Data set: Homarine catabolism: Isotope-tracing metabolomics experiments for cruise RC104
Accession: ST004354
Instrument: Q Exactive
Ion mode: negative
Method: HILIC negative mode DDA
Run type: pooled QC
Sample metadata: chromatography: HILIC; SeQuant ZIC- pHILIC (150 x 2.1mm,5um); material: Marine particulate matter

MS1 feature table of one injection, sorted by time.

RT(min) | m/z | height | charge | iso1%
9.25 | 379.601 | 6.3e4 | - | -
9.25 | 146.071 | 3.9e4 | - | -
9.25 | 172.062 | 3.3e4 | - | -
9.25 | 472.860 | 3.2e4 | - | -
9.25 | 80.902 | 3.1e4 | - | -
9.25 | 212.026 | 2.4e4 | - | -
9.25 | 61.004 | 2.2e4 | - | -
9.25 | 80.728 | 2.0e4 | - | -
9.25 | 123.626 | 1.6e4 | - | -
9.25 | 89.013 | 1.3e4 | - | -
9.27 | 120.056 | 9.3e4 | - | -
9.27 | 133.051 | 7.0e4 | - | -
9.27 | 158.844 | 6.6e4 | - | -
9.27 | 134.035 | 6.3e4 | - | -
9.27 | 130.040 | 6.2e4 | - | -
9.27 | 157.051 | 6.2e4 | - | -
9.27 | 171.067 | 5.3e4 | - | -
9.27 | 162.840 | 5.2e4 | - | -
9.27 | 159.067 | 5.1e4 | - | -
9.27 | 175.062 | 3.9e4 | - | -
9.27 | 468.864 | 3.8e4 | - | -
9.27 | 162.066 | 3.7e4 | - | -
9.27 | 93.008 | 3.6e4 | - | -
9.27 | 134.071 | 3.3e4 | - | -
9.27 | 61.003 | 3.3e4 | - | -
9.27 | 80.929 | 3.3e4 | - | -
9.27 | 90.008 | 3.2e4 | - | -
9.27 | 96.008 | 2.9e4 | - | -
9.27 | 144.056 | 2.7e4 | - | -
9.27 | 212.237 | 2.6e4 | - | -
9.27 | 243.810 | 2.6e4 | - | -
9.27 | 231.934 | 2.2e4 | - | -
9.27 | 241.767 | 2.1e4 | - | -
9.27 | 278.716 | 2.0e4 | - | -
9.30 | 105.045 | 1.1e5 | - | -
9.30 | 118.040 | 7.6e4 | - | -
9.30 | 163.062 | 5.0e4 | - | -
9.30 | 211.280 | 4.4e4 | - | -
9.30 | 203.902 | 4.3e4 | - | -
9.30 | 189.077 | 3.8e4 | - | -
9.30 | 212.133 | 3.6e4 | - | -
9.30 | 121.040 | 3.6e4 | - | -
9.30 | 187.062 | 3.5e4 | - | -
9.30 | 198.824 | 3.2e4 | - | -
9.30 | 78.930 | 2.3e4 | - | -
9.30 | 135.055 | 2.0e4 | - | -
9.30 | 212.123 | 1.9e4 | - | -
9.30 | 107.037 | 1.9e4 | - | -
9.30 | 184.062 | 1.8e4 | - | -
9.31 | 387.671 | 8.1e4 | - | -
9.31 | 102.055 | 7.3e4 | - | -
9.31 | 143.920 | 4.6e4 | - | -
9.31 | 141.922 | 4.4e4 | - | -
9.31 | 61.013 | 3.6e4 | - | -
9.31 | 310.674 | 3.6e4 | - | -
9.31 | 258.813 | 2.7e4 | - | -
9.31 | 178.899 | 1.9e4 | - | -
9.31 | 79.099 | 1.9e4 | - | -
9.31 | 235.930 | 1.8e4 | - | -
9.31 | 81.104 | 1.8e4 | - | -
9.34 | 61.026 | 3.0e4 | - | -
9.34 | 143.915 | 2.5e4 | - | -
9.34 | 390.668 | 1.5e4 | - | -
9.36 | 61.036 | 7.3e4 | - | -
9.36 | 216.898 | 3.8e4 | - | -
9.36 | 133.032 | 2.8e4 | - | -
9.38 | 354.877 | 2.9e4 | - | -
9.38 | 63.991 | 2.6e4 | - | -
9.38 | 118.003 | 1.8e4 | - | -
9.40 | 61.998 | 4.7e4 | - | -
9.40 | 97.039 | 4.2e4 | - | -
9.40 | 156.004 | 2.5e4 | - | -
9.40 | 93.016 | 2.3e4 | - | -
9.40 | 293.691 | 2.0e4 | - | -
9.40 | 256.910 | 1.6e4 | - | -
9.41 | 356.875 | 7.9e4 | - | -
9.41 | 295.689 | 4.6e4 | - | -
9.41 | 63.999 | 3.6e4 | - | -
9.44 | 358.873 | 7.3e4 | - | -
9.44 | 80.920 | 4.0e4 | - | -
9.44 | 129.091 | 2.6e4 | - | -
9.44 | 99.925 | 2.4e4 | - | -
9.44 | 152.886 | 2.3e4 | - | -
9.44 | 302.731 | 1.9e4 | - | -
9.44 | 153.066 | 1.8e4 | - | -
9.46 | 196.897 | 2.7e4 | - | -
9.46 | 80.929 | 2.4e4 | - | -
9.46 | 212.123 | 2.0e4 | - | -
9.46 | 78.931 | 1.8e4 | - | -
9.48 | 307.677 | 4.0e4 | - | -
9.48 | 80.911 | 3.5e4 | - | -
9.48 | 151.060 | 3.5e4 | - | -
9.48 | 117.018 | 1.8e4 | - | -
9.50 | 131.035 | 9.4e4 | - | -
9.50 | 148.051 | 9.1e4 | - | -
9.50 | 124.050 | 4.9e4 | - | -
9.50 | 189.077 | 2.4e4 | - | -
9.52 | 120.056 | 9.1e4 | - | -
9.52 | 105.045 | 7.5e4 | - | -
9.52 | 202.820 | 3.4e4 | - | -
9.52 | 80.902 | 2.7e4 | - | -
9.52 | 154.884 | 2.5e4 | - | -
9.52 | 212.875 | 1.9e4 | - | -
9.52 | 171.847 | 1.7e4 | - | -
9.52 | 171.138 | 1.6e4 | - | -
9.54 | 96.976 | 6.5e4 | - | -
9.54 | 121.028 | 3.5e4 | - | -
9.54 | 290.695 | 2.9e4 | - | -
9.54 | 212.237 | 2.3e4 | - | -
9.54 | 173.082 | 2.1e4 | - | -
9.54 | 161.046 | 1.7e4 | - | -
9.56 | 82.029 | 9.6e4 | - | -
9.56 | 300.685 | 7.6e4 | - | -
9.56 | 282.084 | 2.2e4 | - | -
9.56 | 110.043 | 1.8e4 | - | -
9.56 | 211.913 | 1.8e4 | - | -
9.56 | 61.004 | 1.8e4 | - | -
9.58 | 78.922 | 2.6e4 | - | -
9.58 | 76.987 | 1.6e4 | - | -
9.58 | 127.050 | 1.6e4 | - | -
9.58 | 235.930 | 1.3e4 | - | -
9.60 | 132.983 | 6.9e4 | - | -
9.60 | 180.957 | 2.7e4 | - | -
9.60 | 238.817 | 1.6e4 | - | -
9.60 | 121.003 | 1.4e4 | - | -
9.60 | 92.928 | 1.3e4 | - | -
9.63 | 118.910 | 3.3e4 | - | -
9.63 | 96.910 | 3.3e4 | - | -
9.63 | 108.056 | 2.9e4 | - | -
9.63 | 164.898 | 1.8e4 | - | -
9.63 | 467.646 | 1.7e4 | - | -
9.63 | 190.073 | 1.6e4 | - | -
9.63 | 133.040 | 1.3e4 | - | -
9.63 | 168.049 | 1.3e4 | - | -
9.65 | 308.676 | 8.2e4 | - | -
9.65 | 215.082 | 1.3e4 | - | -
9.67 | 92.024 | 1.1e5 | - | -
9.67 | 75.993 | 7.0e4 | - | -
9.67 | 277.758 | 6.6e4 | - | -
9.67 | 111.055 | 6.2e4 | - | -
9.67 | 68.013 | 6.0e4 | - | -
9.67 | 99.019 | 4.5e4 | - | -
9.67 | 212.016 | 3.9e4 | - | -
9.67 | 165.018 | 3.4e4 | - | -
9.67 | 100.039 | 2.5e4 | - | -
9.67 | 239.140 | 2.2e4 | - | -
9.67 | 134.960 | 1.3e4 | - | -
9.67 | 123.601 | 1.3e4 | - | -
9.69 | 61.017 | 1.1e5 | - | -
9.69 | 194.981 | 2.6e4 | - | -
9.69 | 104.024 | 2.0e4 | - | -
9.69 | 153.998 | 1.7e4 | - | -
9.71 | 141.000 | 7.4e4 | - | -
9.71 | 360.871 | 4.1e4 | - | -
9.71 | 133.984 | 2.7e4 | - | -
9.71 | 134.981 | 2.7e4 | - | -
9.71 | 172.976 | 1.7e4 | - | -
9.73 | 329.657 | 7.4e4 | - | -
9.73 | 91.021 | 6.5e4 | - | -
9.73 | 331.655 | 6.1e4 | - | -
9.73 | 212.131 | 4.2e4 | - | -
9.73 | 333.653 | 4.1e4 | - | -
9.73 | 221.154 | 2.0e4 | - | -
9.73 | 178.899 | 1.5e4 | - | -
9.73 | 258.908 | 1.3e4 | - | -
9.75 | 76.990 | 8.2e4 | - | -
9.75 | 211.280 | 4.4e4 | - | -
9.75 | 165.894 | 4.3e4 | - | -
9.75 | 138.906 | 4.1e4 | - | -
9.76 | 285.708 | 8.9e4 | - | -
9.76 | 287.705 | 7.6e4 | - | -
9.76 | 345.719 | 4.8e4 | - | -
9.76 | 163.896 | 4.4e4 | - | -
9.76 | 283.710 | 4.1e4 | - | -
9.76 | 347.716 | 3.1e4 | - | -
9.76 | 289.703 | 2.8e4 | - | -
9.76 | 123.901 | 2.7e4 | - | -
9.76 | 116.024 | 1.7e4 | - | -
9.79 | 148.112 | 4.7e4 | - | -
9.79 | 301.769 | 3.7e4 | - | -
9.79 | 189.077 | 2.5e4 | - | -
9.79 | 61.002 | 2.4e4 | - | -
9.79 | 74.023 | 2.3e4 | - | -
9.79 | 160.062 | 2.3e4 | - | -
9.79 | 343.721 | 2.0e4 | - | -
9.79 | 299.772 | 1.9e4 | - | -
9.79 | 139.975 | 1.5e4 | - | -
9.79 | 133.040 | 1.5e4 | - | -
9.79 | 199.170 | 1.5e4 | - | -
9.81 | 239.760 | 1.1e5 | - | -
9.81 | 101.034 | 1.8e4 | - | -
9.81 | 146.035 | 1.6e4 | - | -
9.83 | 254.734 | 5.3e4 | - | -
9.83 | 245.752 | 3.6e4 | - | -
9.83 | 255.736 | 3.5e4 | - | -
9.83 | 261.729 | 3.0e4 | - | -
9.83 | 110.043 | 2.2e4 | - | -
9.83 | 107.037 | 1.6e4 | - | -
9.85 | 257.733 | 7.6e4 | - | -
9.85 | 259.731 | 6.2e4 | - | -
